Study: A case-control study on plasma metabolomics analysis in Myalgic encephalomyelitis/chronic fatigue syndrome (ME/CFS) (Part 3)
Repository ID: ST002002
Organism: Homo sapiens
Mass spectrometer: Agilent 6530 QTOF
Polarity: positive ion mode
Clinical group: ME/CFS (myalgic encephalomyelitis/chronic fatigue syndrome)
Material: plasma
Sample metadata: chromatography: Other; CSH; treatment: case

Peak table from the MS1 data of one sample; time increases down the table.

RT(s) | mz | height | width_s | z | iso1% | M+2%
716 | 551.631 | 2.4e3 | 17 | - | - | -
716 | 924.011 | 3.2e3 | 20 | - | - | -
716 | 766.580 | 2.9e3 | 23 | - | - | -
716 | 778.613 | 2.8e3 | 9 | - | - | -
716 | 167.153 | 2.7e3 | 4 | - | - | -
717 | 753.726 | 4.3e3 | 7 | - | - | -
717 | 836.818 | 4.0e3 | 5 | 1 | 64 | -
717 | 548.930 | 3.5e3 | 17 | - | - | -
717 | 822.803 | 3.5e3 | 9 | 1 | 63 | -
717 | 136.067 | 3.2e3 | 9 | - | - | -
717 | 578.934 | 3.0e3 | 6 | - | - | -
717 | 275.274 | 2.7e3 | 7 | - | - | -
717 | 372.737 | 2.4e3 | 7 | - | - | -
717 | 167.146 | 2.3e3 | 8 | - | - | -
718 | 413.266 | 6.1e3 | 18 | - | - | -
718 | 550.627 | 4.1e3 | 68 | - | - | -
718 | 256.820 | 3.3e3 | 14 | - | - | -
718 | 368.273 | 3.4e3 | 9 | - | - | -
718 | 281.163 | 3.4e3 | 4 | - | - | -
718 | 937.898 | 3.2e3 | 14 | 1 | 48 | -
718 | 214.091 | 2.4e3 | 2 | - | - | -
719 | 300.286 | 3.2e3 | 9 | - | - | -
719 | 195.121 | 2.4e3 | 5 | - | - | -
719 | 195.218 | 2.3e3 | 4 | - | - | -
719 | 338.091 | 2.7e3 | 5 | - | - | -
719 | 962.896 | 2.3e3 | 4 | - | - | -
720 | 988.917 | 2.9e3 | 4 | 1 | 45 | -
720 | 465.371 | 2.4e3 | 5 | - | - | -
720 | 1058.993 | 2.3e3 | 2 | - | - | -
720 | 936.891 | 3.9e3 | 9 | - | - | -
721 | 242.224 | 5.4e3 | 15 | - | - | -
721 | 666.616 | 3.4e3 | 5 | - | - | -
721 | 765.577 | 6.5e3 | 105 | - | - | -
721 | 254.821 | 3.0e3 | 14 | - | - | -
721 | 406.253 | 2.7e3 | 7 | - | - | -
721 | 390.284 | 2.5e3 | 8 | - | - | -
721 | 230.140 | 2.2e3 | 10 | - | - | -
722 | 436.331 | 2.3e3 | 6 | - | - | -
723 | 238.214 | 4.6e3 | 5 | - | - | -
723 | 269.249 | 3.5e3 | 16 | - | - | -
723 | 950.908 | 3.3e3 | 15 | - | - | -
723 | 329.246 | 2.3e3 | 12 | - | - | -
723 | 199.171 | 3.6e3 | 2 | - | - | -
724 | 144.174 | 1.0e4 | 53 | - | - | -
724 | 186.993 | 3.0e3 | 11 | - | - | -
724 | 303.304 | 3.0e3 | 3 | - | - | -
724 | 824.773 | 3.9e3 | 15 | 1 | 72 | -
724 | 390.281 | 3.0e3 | 5 | - | - | -
724 | 951.908 | 2.6e3 | 12 | - | - | -
724 | 258.817 | 2.3e3 | 23 | - | - | -
724 | 134.097 | 2.3e3 | 4 | - | - | -
724 | 159.027 | 2.2e3 | 12 | - | - | -
725 | 242.121 | 3.3e3 | 19 | - | - | -
725 | 923.877 | 3.2e3 | 20 | - | - | -
725 | 506.420 | 2.4e3 | 16 | - | - | -
725 | 895.848 | 2.3e3 | 12 | - | - | -
725 | 964.923 | 3.0e3 | 11 | 1 | 91 | -
725 | 876.805 | 2.5e3 | 11 | - | - | -
726 | 408.262 | 2.2e3 | 6 | - | - | -
726 | 1033.871 | 2.7e3 | 10 | 1 | 71 | -
726 | 258.097 | 2.3e3 | 13 | - | - | -
727 | 548.929 | 4.6e3 | 3 | - | - | -
727 | 275.275 | 4.0e3 | 3 | - | - | -
727 | 494.410 | 3.4e3 | 41 | - | - | -
727 | 778.617 | 2.7e3 | 11 | 1 | 71 | -
727 | 909.862 | 2.5e3 | 11 | - | - | -
727 | 923.998 | 2.4e3 | 6 | - | - | -
727 | 667.623 | 2.3e3 | 15 | - | - | -
727 | 267.254 | 8.4e3 | 31 | - | - | -
727 | 852.799 | 6.3e3 | 12 | 1 | 64 | -
727 | 922.876 | 5.5e3 | 10 | - | - | -
727 | 894.844 | 3.4e3 | 13 | - | - | -
727 | 302.143 | 3.3e3 | 12 | - | - | -
727 | 300.286 | 3.3e3 | 3 | - | - | -
727 | 881.839 | 2.7e3 | 7 | - | - | -
727 | 978.941 | 2.5e3 | 9 | - | - | -
728 | 300.144 | 4.8e3 | 11 | - | - | -
728 | 135.084 | 8.6e3 | 47 | - | - | -
728 | 666.624 | 3.6e3 | 11 | - | - | -
728 | 393.289 | 3.6e3 | 20 | - | - | -
728 | 353.252 | 2.4e3 | 6 | - | - | -
728 | 1160.008 | 2.2e3 | 5 | 1 | 66 | 45
729 | 1135.057 | 2.7e3 | 4 | - | - | -
729 | 126.110 | 2.4e3 | 12 | - | - | -
729 | 1074.911 | 8.2e3 | 8 | 1 | 88 | 44
729 | 881.832 | 3.2e3 | 17 | 1 | 53 | -
730 | 370.350 | 3.4e3 | 5 | - | - | -
730 | 406.252 | 2.8e3 | 4 | - | - | -
730 | 408.247 | 2.5e3 | 11 | - | - | -
731 | 338.232 | 3.5e3 | 4 | - | - | -
731 | 195.123 | 2.5e3 | 8 | - | - | -
731 | 1389.178 | 2.7e3 | 6 | - | - | -
732 | 300.147 | 3.6e3 | 3 | - | - | -
732 | 323.195 | 2.5e3 | 8 | - | - | -
732 | 1163.081 | 3.2e3 | 4 | 1 | 92 | 50
732 | 300.287 | 3.0e3 | 9 | - | - | -
732 | 136.067 | 3.0e3 | 6 | - | - | -
732 | 281.264 | 2.5e3 | 4 | - | - | -
733 | 464.373 | 8.6e3 | 61 | - | - | -
733 | 368.269 | 5.3e3 | 16 | - | - | -
733 | 518.886 | 3.3e3 | 18 | 1 | 49 | -
733 | 266.237 | 2.3e3 | 4 | - | - | -
734 | 268.255 | 2.4e3 | 9 | - | - | -
735 | 1348.139 | 2.5e3 | 12 | 1 | 98 | 47
735 | 198.179 | 2.7e3 | 21 | - | - | -
735 | 521.891 | 2.5e3 | 20 | - | - | -
736 | 536.911 | 3.6e3 | 20 | - | - | -
736 | 255.236 | 8.6e3 | 52 | - | - | -
736 | 1390.176 | 5.2e3 | 19 | - | - | -
736 | 300.153 | 3.8e3 | 2 | - | - | -
736 | 406.250 | 3.2e3 | 12 | - | - | -
736 | 508.865 | 3.0e3 | 37 | - | - | -
736 | 1114.069 | 2.8e3 | 3 | - | - | -
736 | 1113.059 | 2.5e3 | 3 | - | - | -
737 | 249.251 | 4.0e3 | 8 | - | - | -
737 | 666.615 | 3.1e3 | 5 | - | - | -
737 | 159.028 | 2.9e3 | 13 | - | - | -
737 | 1275.089 | 4.3e3 | 13 | 1 | 106 | 69
738 | 199.174 | 4.3e3 | 5 | - | - | -
738 | 560.948 | 2.9e3 | 29 | - | - | -
738 | 353.247 | 2.8e3 | 4 | - | - | -
738 | 160.086 | 2.6e3 | 6 | - | - | -
738 | 1462.218 | 2.4e3 | 23 | - | - | -
738 | 453.233 | 2.3e3 | 2 | - | - | -
738 | 1073.020 | 6.5e3 | 3 | 1 | 48 | -
738 | 136.069 | 2.4e3 | 8 | - | - | -
739 | 1049.959 | 7.1e3 | 2 | 1 | 83 | 29
739 | 1087.047 | 6.7e3 | 2 | 1 | 75 | 37
739 | 778.596 | 3.6e3 | 8 | - | - | -
739 | 302.145 | 2.4e3 | 3 | - | - | -
739 | 353.253 | 2.3e3 | 4 | - | - | -
739 | 167.149 | 2.6e3 | 5 | - | - | -
739 | 275.274 | 2.3e3 | 11 | - | - | -
740 | 263.267 | 3.0e3 | 8 | - | - | -
740 | 177.128 | 2.7e3 | 12 | - | - | -
740 | 545.930 | 2.6e3 | 30 | - | - | -
740 | 517.316 | 2.5e3 | 8 | - | - | -
740 | 247.021 | 2.5e3 | 6 | - | - | -
740 | 724.692 | 3.0e3 | 12 | - | - | -
740 | 209.235 | 2.7e3 | 4 | - | - | -
740 | 1347.131 | 2.6e3 | 17 | - | - | -
740 | 453.228 | 2.4e3 | 6 | - | - | -
741 | 666.618 | 2.7e3 | 12 | - | - | -
741 | 778.615 | 2.7e3 | 3 | - | - | -
741 | 242.126 | 2.6e3 | 5 | - | - | -
741 | 1188.996 | 2.6e3 | 5 | 1 | 93 | -
742 | 254.242 | 4.7e3 | 27 | - | - | -
742 | 160.089 | 2.4e3 | 5 | - | - | -
742 | 267.255 | 9.1e3 | 23 | - | - | -
742 | 300.145 | 5.2e3 | 15 | - | - | -
742 | 521.891 | 3.3e3 | 5 | - | - | -
742 | 329.250 | 2.6e3 | 11 | - | - | -
743 | 353.250 | 2.7e3 | 14 | - | - | -
743 | 1463.215 | 2.4e3 | 7 | - | - | -
743 | 779.601 | 2.3e3 | 7 | - | - | -
743 | 502.822 | 2.3e3 | 12 | - | - | -
743 | 1389.173 | 4.3e3 | 12 | - | - | -
743 | 465.376 | 3.4e3 | 21 | - | - | -
744 | 1391.177 | 4.1e3 | 19 | - | - | -
744 | 229.112 | 2.3e3 | 6 | - | - | -
744 | 338.339 | 2.3e3 | 33 | - | - | -
744 | 209.238 | 2.6e3 | 13 | - | - | -
745 | 520.885 | 7.3e3 | 45 | - | - | -
745 | 593.956 | 3.8e3 | 26 | - | - | -
745 | 524.881 | 3.7e3 | 39 | - | - | -
745 | 393.288 | 3.4e3 | 8 | - | - | -
745 | 368.267 | 4.5e3 | 2 | - | - | -
745 | 924.016 | 3.9e3 | 17 | - | - | -
745 | 247.019 | 2.2e3 | 4 | - | - | -
746 | 167.153 | 2.8e3 | 6 | - | - | -
746 | 136.067 | 2.7e3 | 8 | - | - | -
746 | 778.596 | 3.2e3 | 6 | - | - | -
746 | 195.123 | 3.0e3 | 7 | - | - | -
747 | 300.289 | 3.3e3 | 3 | - | - | -
747 | 607.974 | 3.1e3 | 39 | - | - | -
747 | 238.211 | 7.8e3 | 44 | - | - | -
747 | 269.251 | 3.6e3 | 7 | - | - | -
747 | 303.307 | 3.5e3 | 7 | - | - | -
747 | 544.918 | 2.9e3 | 6 | - | - | -
747 | 195.222 | 2.5e3 | 8 | - | - | -
747 | 524.877 | 2.5e3 | 7 | - | - | -
748 | 533.905 | 4.4e3 | 51 | - | - | -
748 | 242.122 | 3.2e3 | 6 | - | - | -
748 | 545.926 | 2.6e3 | 17 | - | - | -
748 | 196.865 | 2.3e3 | 15 | - | - | -
748 | 390.284 | 2.7e3 | 16 | - | - | -
748 | 1461.210 | 2.5e3 | 3 | - | - | -
749 | 578.940 | 3.6e3 | 24 | - | - | -
749 | 481.395 | 2.9e3 | 4 | - | - | -
749 | 302.144 | 3.2e3 | 4 | - | - | -
749 | 383.329 | 2.3e3 | 4 | - | - | -
750 | 252.227 | 7.1e3 | 33 | - | - | -
750 | 1503.264 | 2.7e3 | 15 | 1 | 87 | -
750 | 302.148 | 2.6e3 | 8 | - | - | -
750 | 323.201 | 2.6e3 | 5 | - | - | -
751 | 159.031 | 3.0e3 | 4 | - | - | -
751 | 254.822 | 2.3e3 | 3 | - | - | -
752 | 368.268 | 5.2e3 | 11 | - | - | -
752 | 435.323 | 3.7e3 | 4 | - | - | -
752 | 323.196 | 2.5e3 | 12 | - | - | -
